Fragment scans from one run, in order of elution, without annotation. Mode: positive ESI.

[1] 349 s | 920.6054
270.0716(11),
651.5342(500),
652.5363(137),
799.5091(12),
819.5349(17),
832.5743(33),
833.5717(56),
852.5499(22),
903.5958(10),
920.6060(999)

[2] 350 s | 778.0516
184.0722(999),
185.0747(34),
573.4930(51),
595.4546(64),
595.4736(37),
595.4931(45),
666.4731(58),
703.5731(155),
703.6099(69),
719.4508(121),
719.4832(111),
719.5394(63),
725.5529(300),
756.5414(44),
757.5523(153),
758.5635(38),
778.0422(45)

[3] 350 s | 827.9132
184.0727(813),
644.4643(147),
644.4902(95),
672.5027(159),
757.5603(115),
768.4679(405),
769.4928(99),
769.5456(162),
769.5727(110),
780.5620(140),
793.4790(98),
802.5400(312),
803.5205(170),
806.5692(807),
807.5692(999),
807.6076(259),
808.5762(119),
809.5825(507)

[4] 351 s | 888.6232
184.0727(86),
341.3030(22),
627.5306(65),
628.5372(378),
830.5685(999),
888.6119(252)

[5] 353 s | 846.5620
184.0722(21),
385.2696(6),
536.3215(8),
647.5009(165),
649.5178(10),
651.5349(290),
787.4570(9),
788.5229(197),
846.5702(999)

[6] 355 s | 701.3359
124.9980(67),
184.0716(999),
560.4872(141)

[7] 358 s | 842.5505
184.0724(42),
652.5288(8),
653.5429(27),
658.4870(9),
659.4916(29),
697.5150(9),
699.5291(46),
700.5311(39),
701.5328(150),
783.4837(41),
783.5743(43),
784.5753(337),
842.5594(999)

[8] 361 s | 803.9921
184.0732(999),
185.0713(59),
413.2592(116),
620.4696(196),
621.4717(174),
645.5063(67),
648.4772(111),
648.5203(134),
729.5292(118),
744.4841(167),
745.4802(167),
745.5120(107),
745.5327(152),
745.5573(413),
745.5859(92),
778.5259(183),
782.5566(514),
783.5641(98)

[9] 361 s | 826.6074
184.0727(95),
341.3088(22),
478.3297(51),
627.5364(148),
643.4513(71),
643.4835(27),
651.5233(51),
651.5605(25),
671.4888(33),
685.5199(999),
767.4575(104),
768.5578(525)

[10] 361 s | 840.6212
184.0725(115),
653.5436(25),
654.5473(30),
655.5524(215),
657.4841(73),
697.5175(37),
698.5209(77),
699.5261(678),
781.4821(81),
782.5676(999)

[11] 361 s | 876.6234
184.0743(102),
818.5687(999),
876.6175(256)

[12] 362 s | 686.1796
149.0232(41),
205.0841(18),
207.0308(51),
223.0636(97),
265.0265(17),
267.0005(61),
279.1598(53),
281.0516(228),
297.0827(110),
341.0224(28),
355.0707(709),
371.1027(534),
373.0802(30),
391.2868(155),
429.0824(110),
447.0956(29),
669.1524(22),
686.1832(999)

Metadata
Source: Mus musculus
Genotype: wild type
Method: positive mode
Material: tibialis anterior skeletal muscle
Project: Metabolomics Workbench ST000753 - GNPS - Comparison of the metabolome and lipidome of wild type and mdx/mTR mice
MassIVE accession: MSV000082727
